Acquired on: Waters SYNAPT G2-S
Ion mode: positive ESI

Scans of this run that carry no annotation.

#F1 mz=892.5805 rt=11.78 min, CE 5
strong (>30%): 315.040 413.733 416.936 449.389 526.839 547.343 598.844 667.197 791.070 826.237 835.510 843.602 892.574
medium (5-30%): 221.823 326.061 373.923 397.250 403.986 417.848 493.972 501.803 502.393 532.513 554.469 561.003 567.631 610.985 615.217 658.254 663.490 700.596 707.631 814.725 817.778 865.909 880.506

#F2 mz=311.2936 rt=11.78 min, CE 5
strong (>30%): 311.294
medium (5-30%): 153.062 187.134 200.031 208.084

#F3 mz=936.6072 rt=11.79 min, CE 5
strong (>30%): 147.074 936.614
medium (5-30%): 401.817 441.480 488.818 536.931 680.950 693.225 700.216 717.696 837.631 838.150 871.962 918.511 920.585

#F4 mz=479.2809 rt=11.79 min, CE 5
strong (>30%): 479.277
medium (5-30%): 105.063 164.922 318.204 448.539
weak (<5%): 234.266 421.072

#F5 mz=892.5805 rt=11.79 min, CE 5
strong (>30%): 264.110 892.568
medium (5-30%): 151.823 408.058 494.005 563.367 568.708 764.705

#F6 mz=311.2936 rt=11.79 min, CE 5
strong (>30%): 277.216 311.294
medium (5-30%): 151.106 210.872 226.974 267.162 267.197 272.180 295.675

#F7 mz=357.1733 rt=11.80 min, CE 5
strong (>30%): 91.128 179.031 180.026 195.962 239.073 245.215 276.235 285.325 285.806 292.229 294.311 321.962 339.316 342.018
medium (5-30%): 73.050 115.068 141.879 161.089 179.025 180.850 228.029 228.143 228.907 237.067 269.157 304.038 311.195 337.133 339.165

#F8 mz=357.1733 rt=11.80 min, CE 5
strong (>30%): 69.981 119.079 179.033 195.019 195.025 197.051 204.196 215.079 219.057 221.075 237.071 238.071 239.202 243.160 336.760 339.159
medium (5-30%): 179.028

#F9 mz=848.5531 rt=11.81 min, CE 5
strong (>30%): 116.127 133.074 177.107 254.726 403.408 414.169 423.432 424.844 426.868 463.829 471.337 494.512 498.075 502.186 507.375 530.861 538.711 551.874 569.167 601.584 628.839 641.234 661.302 675.933 752.732 770.401 781.588 795.332 820.007 820.458 832.416 835.236 840.336 841.267 841.663 848.551

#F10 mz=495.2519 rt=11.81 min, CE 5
strong (>30%): 194.945 242.155 495.255
medium (5-30%): 105.062 125.088 203.011 225.122 256.826 303.865 304.271 314.153 328.313 409.781 450.148 481.382 483.708

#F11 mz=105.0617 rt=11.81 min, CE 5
strong (>30%): 79.049

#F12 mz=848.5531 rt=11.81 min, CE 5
strong (>30%): 456.791 588.908 600.161 635.845 636.552 665.603 681.475 701.938 737.360 742.523 761.747 795.106 807.880 810.293 848.559

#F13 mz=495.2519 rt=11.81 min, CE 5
strong (>30%): 222.103 481.345 490.817 495.250
medium (5-30%): 105.062 225.126 283.783 288.911 451.135

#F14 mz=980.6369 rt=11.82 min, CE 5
strong (>30%): 194.790 318.658 345.725 412.048 469.044 478.749 524.362 655.649 709.081 728.026 936.611 961.273 961.833 980.633
medium (5-30%): 80.992 113.874 183.134 284.789 309.685 315.178 318.872 357.261 409.295 409.504 410.849 422.664 450.018 565.958 625.338 659.104 694.466 750.591 767.863 866.411 872.443 883.560

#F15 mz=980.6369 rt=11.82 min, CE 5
strong (>30%): 222.018 279.699 396.978 404.151 416.655 474.935 476.300 577.628 639.624 643.317 679.607 785.605 803.113 980.632 980.647
medium (5-30%): 70.005 336.750 431.939 437.776 499.175 533.185 548.595 573.490 624.181 644.100 715.973 744.925 747.821 749.382 770.600 786.514 869.357 877.593 881.700 914.052 920.062

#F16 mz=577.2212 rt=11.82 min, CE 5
strong (>30%): 206.053 218.749 493.285 577.217 577.229
medium (5-30%): 85.027 106.050 114.013 114.987 131.911 320.050 376.839 384.192 393.348 395.807 406.212 409.078 434.246 441.159 449.019 491.334 505.700 506.167 514.184 520.806 524.942 535.533 539.969 555.164 555.579

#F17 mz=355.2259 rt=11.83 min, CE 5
strong (>30%): 196.021 199.067 218.149 255.129
medium (5-30%): 195.022 195.034 197.042 219.064 235.059 242.800 255.066 295.896 299.165 325.253 326.212 346.295

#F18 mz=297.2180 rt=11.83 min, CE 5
strong (>30%): 164.831 182.865 230.079 259.045 267.206 297.216
medium (5-30%): 297.222

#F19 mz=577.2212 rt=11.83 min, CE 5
strong (>30%): 577.217
medium (5-30%): 222.195 240.019 283.271 294.278 297.020 373.715 433.494 558.170

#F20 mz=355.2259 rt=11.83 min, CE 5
strong (>30%): 72.904 121.092 180.035 199.069 237.070 239.090 251.055 255.128 299.164 325.211 339.155 339.163
medium (5-30%): 119.080 120.876 137.003 179.023 254.863

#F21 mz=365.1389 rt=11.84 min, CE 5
strong (>30%): 365.138
weak (<5%): 78.992 91.071 92.898 97.968 127.083 141.041 148.072 148.141 158.189 176.205 179.966 186.032 205.824 227.215 230.034 239.970 243.099 270.193 293.155 308.753 321.869 338.008 351.667 354.158

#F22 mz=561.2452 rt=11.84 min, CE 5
strong (>30%): 561.241
medium (5-30%): 202.921 264.071 299.144 396.222 428.240 431.797 458.315 485.026 489.769 499.051

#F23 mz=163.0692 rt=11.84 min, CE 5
strong (>30%): 81.929 95.944 137.000 150.095 163.068 163.073
medium (5-30%): 81.933 105.023 124.958 149.102

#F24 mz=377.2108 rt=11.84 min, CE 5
strong (>30%): 377.210
medium (5-30%): 93.863 194.816 221.078
weak (<5%): 343.129 358.171

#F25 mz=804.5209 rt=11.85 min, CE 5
strong (>30%): 131.001 237.000 416.049 427.463 518.116 549.326 638.491 672.223 684.427 772.935 790.001 804.514
medium (5-30%): 133.076 444.468 703.301 713.290

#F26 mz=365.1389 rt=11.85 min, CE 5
strong (>30%): 365.138
weak (<5%): 311.200 327.805 341.763 348.174

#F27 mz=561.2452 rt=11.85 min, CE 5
strong (>30%): 561.240
medium (5-30%): 126.928 180.217 201.084 208.193 237.229 454.493 489.271 555.336 558.893

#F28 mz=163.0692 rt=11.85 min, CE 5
strong (>30%): 105.026 163.069
medium (5-30%): 73.974 84.939 99.065 122.954 124.956 135.024 148.106

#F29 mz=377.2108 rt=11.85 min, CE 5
strong (>30%): 59.841 321.150 377.213
medium (5-30%): 136.256

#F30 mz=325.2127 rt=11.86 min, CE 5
strong (>30%): 287.818 293.185 325.210
medium (5-30%): 190.941 193.131 229.095 243.051 243.160 255.130 263.173 275.120 299.140 301.858 307.352 318.279

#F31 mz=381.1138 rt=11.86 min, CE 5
strong (>30%): 381.115
medium (5-30%): 141.045 164.957 179.145 206.120 268.193 277.132 299.792 310.291 335.039 357.729 368.991

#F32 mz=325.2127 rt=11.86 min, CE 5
strong (>30%): 243.993 325.214
medium (5-30%): 106.958 123.098 125.155 126.149 223.140 238.111 280.172 293.186 309.124

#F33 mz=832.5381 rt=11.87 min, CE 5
strong (>30%): 51.937 87.074 105.121 149.869 183.125 184.943 197.766 200.193 214.939 251.872 276.849 291.001 330.220 335.128 373.938 414.307 474.499 475.375 476.691 498.305 505.783 532.155 552.800 570.405 581.368 582.305 593.746 596.361 606.844 609.192 617.229 647.826 696.276 753.108 780.720 825.625

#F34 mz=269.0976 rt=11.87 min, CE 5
strong (>30%): 269.097
medium (5-30%): 77.085 149.002 179.151 180.031 180.860 195.028 208.087 209.037 225.039 229.149 241.067 264.903

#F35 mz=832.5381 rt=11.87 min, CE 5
strong (>30%): 144.173 177.109 237.750 292.098 379.366 470.043 584.176 637.192 639.974 672.524 780.781 828.025 832.536
medium (5-30%): 225.127 423.784 577.792 656.097 769.966 794.030 795.299

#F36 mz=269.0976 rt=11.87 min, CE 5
strong (>30%): 118.992 126.985 208.066 213.031 241.071 269.098
medium (5-30%): 123.110 181.018 193.087 212.116 226.780 227.060 229.031 250.188

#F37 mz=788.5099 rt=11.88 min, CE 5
strong (>30%): 198.127 258.093 270.011 277.709 290.711 322.963 362.290 384.813 410.007 417.825 445.052 448.754 543.910 546.392 560.135 587.515 592.909 612.111 624.418 625.039 645.880 767.742 771.796 782.572
medium (5-30%): 234.871 251.797 269.159 275.175 425.860 429.707 434.227 499.194 552.612 552.664 629.052 714.695

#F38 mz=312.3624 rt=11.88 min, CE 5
strong (>30%): 161.980 165.196 250.215 294.949 312.366

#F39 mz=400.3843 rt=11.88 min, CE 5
strong (>30%): 311.291 311.298 312.299 328.014 400.379 400.389
medium (5-30%): 276.789 283.258 293.086 311.263 362.159

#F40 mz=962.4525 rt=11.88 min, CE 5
strong (>30%): 399.269 445.756 496.195 527.129 579.832 805.681 952.520 962.448
medium (5-30%): 379.822 405.228 504.651 829.318
